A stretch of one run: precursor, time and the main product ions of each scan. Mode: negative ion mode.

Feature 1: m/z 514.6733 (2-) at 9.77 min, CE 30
> (950.3882,7)
> (686.1431,6)
> (683.2913,13)
> (621.3351,6)
> (603.3245,9)
> (419.0452,4)
> (408.0120,12)
> (357.0895,8)
> (352.9230,2)
> (346.0561,8)
> (339.0786,8)
> (315.0234,8)
> (297.2259,2)
> (272.9574,8)
> (211.0011,7)
> (175.9576,3)
> (174.9796,3)
> (158.9247,7)
> (134.0464,35)
> (96.9687,6)
> (78.9581,100)

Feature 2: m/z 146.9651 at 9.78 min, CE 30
> (146.9650,2)
> (61.9873,100)

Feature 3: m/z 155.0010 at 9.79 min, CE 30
> (59.0128,100)

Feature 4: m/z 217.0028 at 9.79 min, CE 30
> (217.0029,38)
> (174.9919,47)
> (135.0291,6)
> (59.0128,100)

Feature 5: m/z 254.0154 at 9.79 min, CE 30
> (61.9873,100)

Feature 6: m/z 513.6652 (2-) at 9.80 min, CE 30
> (948.3721,6)
> (686.1425,8)
> (681.2751,14)
> (619.3189,5)
> (601.3088,10)
> (419.0450,4)
> (408.0118,12)
> (357.0891,9)
> (346.0558,8)
> (339.0786,9)
> (315.0234,9)
> (295.2103,2)
> (290.9680,2)
> (272.9573,7)
> (254.9467,2)
> (211.0011,7)
> (175.9576,2)
> (174.9797,3)
> (158.9247,7)
> (134.0464,35)
> (96.9687,5)
> (78.9580,100)

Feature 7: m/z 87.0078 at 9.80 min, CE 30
> (87.0079,100)
> (72.9922,7)
> (59.0128,4)
> (58.0050,1)

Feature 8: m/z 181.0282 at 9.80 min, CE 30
> (181.0284,33)
> (151.0176,100)

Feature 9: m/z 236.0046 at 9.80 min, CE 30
> (142.9978,7)
> (61.9874,100)
> (59.0129,2)

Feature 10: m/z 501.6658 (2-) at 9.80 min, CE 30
> (924.3727,8)
> (686.1423,8)
> (658.2776,2)
> (657.2755,15)
> (595.3195,6)
> (577.3090,10)
> (419.0453,4)
> (408.0120,12)
> (357.0893,8)
> (352.9235,2)
> (346.0558,8)
> (339.0786,7)
> (315.0233,7)
> (290.9683,2)
> (272.9573,7)
> (271.2104,2)
> (254.2493,2)
> (211.0011,7)
> (175.9575,2)
> (174.9796,3)
> (158.9247,6)
> (134.0464,36)
> (96.9686,5)
> (78.9580,100)

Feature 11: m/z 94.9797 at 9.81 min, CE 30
> (94.9797,38)
> (76.9690,100)

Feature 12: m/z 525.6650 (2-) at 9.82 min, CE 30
> (710.1284,3)
> (709.1281,9)
> (708.1246,27)
> (705.2748,4)
> (686.1426,4)
> (625.3103,3)
> (577.0838,3)
> (532.0618,2)
> (459.0374,3)
> (408.0116,5)
> (357.0892,4)
> (346.0555,4)
> (339.0784,5)
> (315.0235,3)
> (272.9570,3)
> (211.0011,3)
> (158.9247,3)
> (134.0464,15)
> (96.9688,2)
> (78.9580,100)
> (78.9127,3)

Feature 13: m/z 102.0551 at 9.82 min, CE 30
> (102.1241,1)
> (102.1199,1)
> (102.0551,100)
> (101.9885,2)

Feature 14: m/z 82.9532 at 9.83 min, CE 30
> (82.9532,100)
> (66.9582,4)

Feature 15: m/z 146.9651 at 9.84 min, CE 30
> (61.9874,100)

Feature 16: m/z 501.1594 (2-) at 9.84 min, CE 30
> (924.3715,3)
> (923.3593,3)
> (922.3579,2)
> (686.1425,5)
> (657.2745,3)
> (656.2636,4)
> (655.2597,6)
> (593.3036,3)
> (577.3085,2)
> (576.2964,3)
> (575.2928,5)
> (419.0455,4)
> (408.0120,11)
> (357.0894,7)
> (352.9240,2)
> (346.0561,7)
> (339.0787,8)
> (315.0234,7)
> (272.9572,7)
> (254.9465,2)
> (211.0011,7)
> (175.9576,2)
> (174.9797,3)
> (158.9248,7)
> (135.0499,2)
> (134.0465,35)
> (96.9687,6)
> (78.9581,100)

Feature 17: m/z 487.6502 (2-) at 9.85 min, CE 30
> (896.3404,6)
> (686.1427,6)
> (629.2438,11)
> (567.2881,6)
> (549.2779,8)
> (419.0451,4)
> (408.0119,11)
> (357.0893,7)
> (352.9236,2)
> (346.0560,8)
> (339.0786,7)
> (315.0235,8)
> (272.9573,7)
> (243.1786,2)
> (226.2176,2)
> (211.0011,7)
> (174.9797,3)
> (158.9247,7)
> (134.0464,37)
> (96.9687,6)
> (78.9581,100)

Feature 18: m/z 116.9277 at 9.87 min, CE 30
> (116.9277,100)
> (99.9249,10)
> (59.0128,1)

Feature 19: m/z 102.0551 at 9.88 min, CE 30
> (102.0551,100)
> (59.0129,1)

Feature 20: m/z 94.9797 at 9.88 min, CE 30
> (94.9796,36)
> (76.9690,100)

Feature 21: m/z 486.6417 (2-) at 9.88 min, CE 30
> (894.3242,5)
> (686.1422,6)
> (627.2281,10)
> (565.2725,4)
> (547.2618,8)
> (419.0454,4)
> (408.0118,11)
> (357.0892,8)
> (352.9234,2)
> (346.0559,8)
> (339.0787,8)
> (315.0235,9)
> (272.9573,7)
> (241.1631,3)
> (224.2018,2)
> (211.0011,7)
> (175.9578,2)
> (174.9797,3)
> (158.9247,6)
> (134.0465,35)
> (96.9687,5)
> (78.9581,100)

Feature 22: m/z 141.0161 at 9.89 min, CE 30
> (131.0160,2)
> (81.0417,2)
> (59.0128,100)

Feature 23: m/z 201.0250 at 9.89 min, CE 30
> (201.0251,29)
> (159.0142,3)
> (157.0349,12)
> (59.0128,100)

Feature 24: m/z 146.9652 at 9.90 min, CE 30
> (146.9652,2)
> (61.9874,100)

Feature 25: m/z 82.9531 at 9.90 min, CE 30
> (82.9532,100)
> (66.9582,4)

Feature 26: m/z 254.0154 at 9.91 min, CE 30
> (61.9873,100)

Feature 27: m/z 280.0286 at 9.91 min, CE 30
> (195.0507,100)
> (177.0400,9)
> (129.0185,2)
> (75.0077,4)

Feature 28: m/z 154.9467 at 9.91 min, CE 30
> (154.9468,22)
> (109.0399,2)
> (59.0128,100)

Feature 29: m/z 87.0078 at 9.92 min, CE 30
> (87.0078,100)
> (72.9921,7)
> (59.0128,4)

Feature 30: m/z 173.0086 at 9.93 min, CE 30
> (154.9467,100)

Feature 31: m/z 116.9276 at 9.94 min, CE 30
> (116.9276,100)
> (99.9248,10)

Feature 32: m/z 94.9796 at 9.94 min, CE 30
> (94.9797,37)
> (76.9690,100)

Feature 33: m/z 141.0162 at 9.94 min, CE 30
> (94.1083,2)
> (69.8834,3)
> (61.0204,2)
> (59.0128,100)

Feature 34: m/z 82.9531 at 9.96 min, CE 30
> (82.9532,100)
> (66.9582,4)

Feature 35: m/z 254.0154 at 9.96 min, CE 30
> (61.9873,100)

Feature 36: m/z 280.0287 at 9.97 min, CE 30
> (195.0505,100)
> (177.0399,9)
> (75.0077,4)

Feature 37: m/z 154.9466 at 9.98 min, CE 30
> (154.9466,19)
> (59.0128,100)

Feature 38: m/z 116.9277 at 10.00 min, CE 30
> (116.9278,100)
> (99.9249,10)

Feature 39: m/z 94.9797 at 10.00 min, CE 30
> (94.9797,36)
> (76.9690,100)

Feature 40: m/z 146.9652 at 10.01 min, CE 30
> (146.9651,2)
> (61.9873,100)
> (61.9557,2)

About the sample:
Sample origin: Mus musculus
Mass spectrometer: Thermo Q Exactive HF-X Orbitrap
Extract: acetonitrile/methanol/water 4/4/2
Treatment: fasting 18 h
Genotype: hepatic Pptc7 knockout
Material: Liver
Method: HILIC negative mode
This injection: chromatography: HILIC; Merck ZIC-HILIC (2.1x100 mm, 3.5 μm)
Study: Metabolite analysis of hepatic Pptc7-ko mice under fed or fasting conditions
